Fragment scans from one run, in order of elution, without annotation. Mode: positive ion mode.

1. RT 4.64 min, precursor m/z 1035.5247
[640.3557,100.00]
[392.1870,53.08]
[323.1662,37.11]
[641.3582,33.35]
[491.2539,32.40]
[410.1970,31.13]
[120.0793,19.27]
[526.2611,18.43]
[395.2217,16.59]
[673.3234,14.01]
[543.3045,13.79]
[295.1361,13.02]
[922.4462,12.94]
[296.1558,12.62]

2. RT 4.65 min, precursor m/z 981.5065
[640.3560,100.00]
[392.1861,81.54]
[323.1666,52.78]
[410.1949,45.39]
[706.3771,42.33]
[641.3588,38.21]
[491.2543,35.99]
[120.0793,34.03]
[593.2960,30.15]
[526.2641,22.97]
[393.1906,21.50]
[226.1140,21.33]
[395.2209,20.64]
[159.1110,17.70]

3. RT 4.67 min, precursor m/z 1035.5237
[640.3558,100.00]
[392.1864,57.32]
[323.1662,42.46]
[410.1973,35.13]
[641.3586,32.37]
[491.2532,30.83]
[120.0788,22.47]
[526.2612,19.37]
[395.2213,17.70]
[673.3259,16.03]
[543.3038,15.56]
[295.1356,13.95]
[278.1457,13.44]
[922.4490,13.04]

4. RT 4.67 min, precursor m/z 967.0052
[475.2151,100.00]
[583.3145,99.76]
[227.0987,71.97]
[638.3396,44.95]
[326.1654,42.87]
[455.2580,38.48]
[584.3167,35.01]
[235.1402,34.72]
[342.1753,32.32]
[887.9533,28.15]
[249.1214,27.69]
[888.4518,26.64]
[476.2188,24.99]
[263.1348,24.18]

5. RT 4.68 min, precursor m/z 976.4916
[235.1398,100.00]
[217.1302,81.05]
[136.0735,74.37]
[263.1344,61.96]
[245.1249,55.86]
[340.1562,44.14]
[710.0220,42.19]
[475.2160,41.02]
[709.6875,34.01]
[700.3456,31.18]
[226.1149,29.03]
[710.3582,28.10]
[910.9586,27.61]
[700.8497,27.05]

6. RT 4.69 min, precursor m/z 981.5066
[235.1406,100.00]
[640.3533,86.28]
[217.1295,84.72]
[136.0738,70.07]
[263.1362,68.46]
[392.1859,47.75]
[323.1647,46.48]
[706.3772,42.09]
[120.0795,39.23]
[245.1242,34.62]
[226.1145,33.13]
[340.1543,32.50]
[410.1971,30.52]
[475.2147,29.08]

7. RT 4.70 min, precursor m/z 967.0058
[583.3143,100.00]
[475.2144,90.28]
[227.0992,75.10]
[326.1662,47.39]
[638.3405,41.06]
[455.2583,39.87]
[584.3158,32.74]
[235.1398,32.50]
[342.1757,30.96]
[296.1925,30.81]
[217.1299,30.79]
[249.1225,26.98]
[197.1257,26.51]
[199.1040,26.25]

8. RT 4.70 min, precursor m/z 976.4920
[235.1403,100.00]
[217.1296,71.97]
[136.0736,66.06]
[263.1342,56.84]
[340.1563,47.34]
[245.1250,44.87]
[709.6890,33.76]
[710.0239,32.84]
[475.2159,30.37]
[710.3544,27.47]
[700.3478,24.74]
[227.0987,23.50]
[453.2396,21.03]
[756.8887,20.25]

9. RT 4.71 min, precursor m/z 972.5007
[235.1410,100.00]
[217.1298,78.96]
[136.0738,67.48]
[263.1340,56.98]
[475.2141,53.08]
[245.1249,49.05]
[340.1548,48.95]
[700.3452,38.13]
[227.0998,30.64]
[709.6873,26.20]
[360.1875,25.44]
[638.3372,24.65]
[887.9544,23.52]
[226.1153,23.46]

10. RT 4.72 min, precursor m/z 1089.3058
[640.3564,100.00]
[392.1869,54.00]
[323.1656,35.42]
[641.3588,34.25]
[410.1964,33.62]
[491.2538,32.37]
[187.1416,26.20]
[120.0786,16.25]
[526.2623,15.99]
[543.3052,15.84]
[395.2203,15.82]
[673.3261,13.07]
[215.1351,12.34]
[509.2632,12.30]

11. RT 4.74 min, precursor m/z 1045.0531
[360.1863,100.00]
[1045.0507,55.91]
[743.3966,49.05]
[187.1421,38.96]
[420.1783,36.69]
[361.1894,33.52]
[211.1410,32.37]
[215.1359,30.74]
[292.1248,30.74]
[744.3989,26.37]
[431.2084,26.29]
[452.2812,26.17]
[205.0940,22.44]
[402.1740,20.28]

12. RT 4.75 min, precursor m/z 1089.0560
[640.3563,100.00]
[392.1872,49.39]
[641.3597,36.74]
[491.2538,36.01]
[323.1665,33.01]
[410.1967,31.62]
[187.1412,20.18]
[526.2602,17.38]
[395.2228,15.17]
[120.0789,14.34]
[673.3264,13.49]
[215.1359,12.63]
[509.2626,12.27]
[543.3049,12.14]

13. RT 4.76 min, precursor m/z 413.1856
[120.0795,100.00]
[399.6754,43.58]
[335.1529,23.33]
[400.1750,20.64]
[326.1384,16.70]
[358.1542,16.02]
[121.0805,13.33]
[287.1249,10.91]
[103.0542,9.86]
[335.6548,9.05]
[349.1496,6.75]
[360.1601,6.40]
[400.6758,5.45]
[358.6617,5.11]

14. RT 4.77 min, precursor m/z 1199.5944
[735.3602,100.00]
[491.2426,90.97]
[245.1105,70.36]
[1199.5947,69.19]
[736.3626,43.82]
[583.3160,39.04]
[394.2066,33.28]
[326.1668,33.03]
[709.3618,27.71]
[806.3968,26.71]
[465.2431,24.79]
[295.1401,22.81]
[827.4156,20.91]
[492.2463,20.65]

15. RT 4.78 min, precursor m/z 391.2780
[355.2581,100.00]
[159.1142,47.05]
[147.1145,31.57]
[161.1296,26.12]
[135.1153,21.73]
[356.2607,21.53]
[337.2482,21.03]
[173.1300,19.95]
[145.0991,18.55]
[133.0998,17.74]
[199.1456,17.15]
[213.1605,15.78]
[195.1359,14.04]
[177.1246,13.38]

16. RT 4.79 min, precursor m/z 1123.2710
[601.3252,100.00]
[602.3281,34.72]
[1032.5916,18.57]
[638.3405,11.49]
[340.1563,11.15]
[455.2581,10.77]
[342.1769,9.62]
[1033.5958,9.55]
[260.1552,8.68]
[603.3301,7.82]
[700.3906,7.77]
[868.4516,7.22]
[933.5234,7.01]
[867.9500,6.66]

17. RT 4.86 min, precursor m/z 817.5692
[355.2580,100.00]
[373.2678,73.19]
[356.2606,29.39]
[374.2715,19.69]
[337.2473,15.88]
[391.2798,4.79]
[338.2519,3.91]
[159.1146,3.52]
[357.2638,3.14]
[375.2738,2.63]
[343.2586,2.60]
[319.2367,2.17]
[161.1303,2.02]
[207.1345,1.91]

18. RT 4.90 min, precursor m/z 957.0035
[475.2144,100.00]
[583.3144,95.61]
[340.1567,80.71]
[227.0992,78.76]
[326.1656,60.99]
[638.3421,45.61]
[455.2580,40.70]
[453.2376,36.13]
[226.1154,33.76]
[249.1234,33.15]
[584.3187,31.27]
[342.1758,30.86]
[933.5241,27.93]
[245.1260,27.78]

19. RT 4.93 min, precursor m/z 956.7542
[583.3149,100.00]
[475.2162,90.87]
[227.0988,82.18]
[340.1576,73.97]
[326.1666,52.44]
[226.1152,39.48]
[455.2576,39.38]
[638.3416,38.35]
[584.3190,37.87]
[249.1230,35.55]
[453.2385,33.57]
[476.2169,30.74]
[933.5245,29.08]
[365.2139,28.17]

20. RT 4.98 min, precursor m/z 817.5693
[355.2577,100.00]
[373.2686,68.41]
[356.2620,22.23]
[391.2797,17.37]
[374.2719,17.08]
[337.2486,16.54]
[159.1145,7.00]
[201.1180,6.46]
[173.1253,5.36]
[357.2663,5.34]
[300.1851,3.41]
[120.0803,2.96]
[213.1588,2.79]
[319.2356,2.77]

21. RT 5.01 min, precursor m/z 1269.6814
[457.2596,100.00]
[583.3156,57.71]
[326.1679,40.77]
[1039.5634,31.88]
[227.0984,31.62]
[638.3405,26.73]
[1032.5912,24.34]
[1040.5676,19.60]
[455.2606,18.93]
[458.2625,17.18]
[584.3171,15.28]
[1033.5898,12.03]
[308.1926,11.35]
[537.2915,11.16]

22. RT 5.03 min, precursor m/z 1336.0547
[457.2602,100.00]
[583.3149,67.77]
[326.1658,36.08]
[227.0986,34.91]
[1039.5681,34.84]
[638.3430,27.20]
[584.3196,25.54]
[1032.5930,23.82]
[1040.5724,22.90]
[458.2614,19.30]
[300.1870,17.69]
[585.3184,16.87]
[455.2555,16.54]
[1033.5944,15.49]

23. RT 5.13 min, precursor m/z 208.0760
[208.0762,100.00]
[165.0218,76.22]
[178.0301,35.94]
[193.0516,18.40]
[192.0455,16.49]
[152.0140,4.79]
[165.9927,4.61]
[166.0225,4.61]
[179.0314,4.35]
[167.0176,4.33]
[137.0241,1.77]
[194.0544,1.63]
[153.0173,1.49]
[176.0535,1.46]

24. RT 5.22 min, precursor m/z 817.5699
[355.2582,100.00]
[373.2685,60.01]
[356.2614,27.47]
[374.2718,16.93]
[337.2478,4.00]
[357.2645,3.35]
[375.2746,2.22]
[245.1503,2.04]
[391.2786,1.99]
[319.2376,1.31]
[213.1605,1.05]

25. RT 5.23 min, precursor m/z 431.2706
[431.2706,100.00]
[355.2578,54.93]
[411.2151,26.12]
[429.2256,23.60]
[356.2620,22.99]
[393.2036,7.43]
[412.2164,7.28]
[357.2634,5.80]
[159.1144,4.53]
[245.1491,4.52]
[145.0992,4.26]
[147.1152,4.13]
[199.1445,3.72]
[213.1595,3.59]

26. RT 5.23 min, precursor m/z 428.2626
[355.2582,100.00]
[356.2616,25.81]
[411.2145,14.22]
[213.1605,7.54]
[245.1507,6.20]
[147.1151,4.63]
[373.2677,4.63]
[227.1764,4.54]
[199.1445,4.40]
[337.2488,4.30]
[393.2050,4.23]
[159.1138,3.85]
[145.0985,3.80]
[254.1996,3.74]

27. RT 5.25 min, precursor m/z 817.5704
[355.2579,100.00]
[373.2683,49.93]
[356.2612,27.49]
[374.2716,13.96]
[337.2473,3.96]
[357.2644,3.78]
[245.1497,2.25]
[375.2746,2.05]
[391.2781,1.54]
[319.2375,1.44]
[213.1602,1.19]

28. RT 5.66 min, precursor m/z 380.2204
[151.0733,100.00]
[191.1039,30.40]
[230.1529,14.69]
[152.0778,7.90]
[205.1205,7.34]
[139.1093,7.26]
[271.1641,5.43]
[177.0876,4.33]
[332.2195,3.66]
[215.1057,3.27]
[192.1078,3.04]
[135.0776,3.01]
[231.1558,2.86]
[111.1182,2.83]

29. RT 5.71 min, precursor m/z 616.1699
[616.1689,100.00]
[557.1559,26.42]
[539.9971,15.25]
[558.1633,12.11]
[614.1746,6.47]
[475.9883,5.89]
[477.9826,4.14]
[393.9659,3.87]
[558.0059,3.39]
[559.1621,2.94]
[455.9828,2.81]
[415.9645,1.80]
[351.9591,1.73]
[498.1438,1.66]

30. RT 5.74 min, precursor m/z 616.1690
[616.1684,100.00]
[557.1568,39.77]
[539.9999,18.54]
[558.1596,15.72]
[614.1656,7.95]
[558.0060,6.68]
[477.9837,6.12]
[393.9662,4.78]
[455.9859,4.23]
[559.1597,3.27]
[475.9846,3.07]
[555.1686,3.05]
[413.9693,3.00]
[415.9731,2.45]

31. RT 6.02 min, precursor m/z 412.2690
[357.2744,100.00]
[358.2764,17.02]
[247.1654,15.41]
[215.1766,14.98]
[149.1311,13.42]
[135.1153,13.16]
[147.1142,12.34]
[395.2220,11.15]
[133.1005,10.95]
[121.1000,10.86]
[221.1504,8.99]
[339.2657,8.88]
[161.1313,8.42]
[195.1351,8.09]

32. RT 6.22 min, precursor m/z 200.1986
[200.1982,100.00]
[102.0911,18.70]
[88.0767,17.92]
[116.1061,5.76]
[158.9669,4.86]

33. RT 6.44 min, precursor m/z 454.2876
[313.2697,100.00]
[314.2732,24.54]
[282.2747,13.62]
[283.2833,5.22]
[175.0720,3.37]
[98.9810,3.18]
[257.2453,3.03]
[173.0185,2.89]

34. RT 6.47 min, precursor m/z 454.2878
[313.2697,100.00]
[314.2737,17.88]
[282.2758,15.27]
[95.0850,4.40]
[155.0077,3.59]
[98.9840,3.27]
[109.1000,3.27]
[283.2755,3.11]
[71.0864,2.38]
[216.0592,1.87]
[85.1008,1.80]
[99.1175,1.46]
[315.2781,1.42]
[173.0161,1.32]

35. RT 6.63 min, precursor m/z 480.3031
[339.2854,100.00]
[340.2891,27.91]
[308.2906,19.24]
[309.2952,5.99]
[341.2906,4.01]
[216.0609,3.32]
[98.9823,3.26]
[155.0082,3.24]
[121.0992,3.16]
[265.2493,2.86]
[135.1156,2.39]
[149.1308,1.94]
[173.0210,1.78]
[109.0991,1.75]

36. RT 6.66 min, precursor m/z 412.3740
[312.2872,100.00]
[255.2299,69.34]
[412.3753,41.24]
[313.2890,22.95]
[102.0904,15.77]
[272.2542,13.85]
[256.2325,12.51]
[189.1253,5.48]
[356.3141,5.32]
[149.0950,4.85]
[273.2588,4.13]
[84.0811,4.01]
[338.2950,3.49]
[325.2029,3.41]

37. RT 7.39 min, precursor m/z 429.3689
[165.0892,100.00]
[166.0926,13.02]
[137.0938,7.52]
[355.2153,3.73]
[371.1864,3.02]

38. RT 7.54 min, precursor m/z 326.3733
[326.3758,100.00]
[186.2202,21.33]
[184.2099,4.59]
[149.0101,3.19]
[187.2262,2.63]
[111.0807,2.35]

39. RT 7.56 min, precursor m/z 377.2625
[377.2633,100.00]
[337.2005,87.21]
[149.0107,44.95]
[338.2048,44.60]
[131.0001,43.65]
[319.1903,32.32]
[167.0226,23.29]
[112.0257,14.87]
[223.0445,12.94]
[95.0847,12.15]
[320.2005,9.90]
[123.1145,8.84]
[264.2364,8.61]
[339.2093,7.92]

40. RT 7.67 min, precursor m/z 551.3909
[374.2541,100.00]
[337.2020,72.27]
[374.7557,55.81]
[197.1179,47.27]
[206.1226,27.08]
[319.1904,25.27]
[149.0104,21.03]
[131.0009,19.42]
[243.1406,16.52]
[338.2047,15.25]
[263.2341,14.87]
[375.2559,10.60]
[320.1949,8.34]
[337.2695,7.41]

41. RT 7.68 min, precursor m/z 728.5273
[377.2623,100.00]
[374.2541,49.73]
[374.7563,27.34]
[378.2638,15.09]
[337.2014,7.32]
[375.2563,6.48]
[197.1189,6.32]
[243.1403,6.20]
[206.1232,5.80]
[374.2970,4.44]
[263.2361,2.02]
[375.7575,1.92]
[375.3026,1.46]
[379.2714,1.44]

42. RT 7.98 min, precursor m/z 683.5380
[353.2632,100.00]
[354.2666,22.17]
[350.2540,14.22]
[350.7569,6.09]
[355.2688,2.21]
[231.1428,2.05]
[351.2585,1.91]
[331.2145,1.60]
[387.2323,1.50]
[313.2026,1.23]

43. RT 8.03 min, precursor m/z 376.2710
[339.2176,100.00]
[112.0274,55.03]
[131.0008,31.45]
[223.0468,29.54]
[321.2058,28.15]
[357.2271,27.66]
[149.0107,27.34]
[340.2224,20.29]
[244.1498,12.87]
[167.0210,11.77]
[121.1004,9.98]
[95.0860,8.15]
[358.2321,7.87]
[339.2885,6.46]

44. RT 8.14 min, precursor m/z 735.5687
[379.2789,100.00]
[380.2818,25.24]
[376.2723,12.09]
[376.7733,6.07]
[381.2849,3.85]
[244.1498,3.10]
[377.2698,2.34]
[339.2198,1.60]
[376.3175,1.34]

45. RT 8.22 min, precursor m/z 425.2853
[425.2832,100.00]
[325.2116,21.73]

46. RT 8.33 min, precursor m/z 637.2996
[581.2377,100.00]
[393.0823,49.90]
[582.2389,43.07]
[525.1742,39.70]
[637.3008,39.43]
[337.0215,39.38]
[526.1812,13.35]
[147.1130,8.31]
[583.2369,7.73]
[338.0231,6.41]
[239.0423,6.10]
[469.1195,6.05]
[394.0806,5.47]

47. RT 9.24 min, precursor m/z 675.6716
[338.3399,100.00]
[339.3434,26.29]
[321.3133,25.63]
[303.3033,14.65]
[322.3168,6.74]
[149.1323,5.84]
[114.0907,4.76]
[135.1160,4.39]
[111.1156,4.26]
[128.1071,4.18]
[97.1010,4.10]
[142.1220,3.99]
[304.3058,3.68]
[156.1375,3.46]

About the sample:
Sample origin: Mus musculus
Instrument: impact
Method: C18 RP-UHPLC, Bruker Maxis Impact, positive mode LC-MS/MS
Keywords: GNPS, Metabolomics, mus musculus
Repository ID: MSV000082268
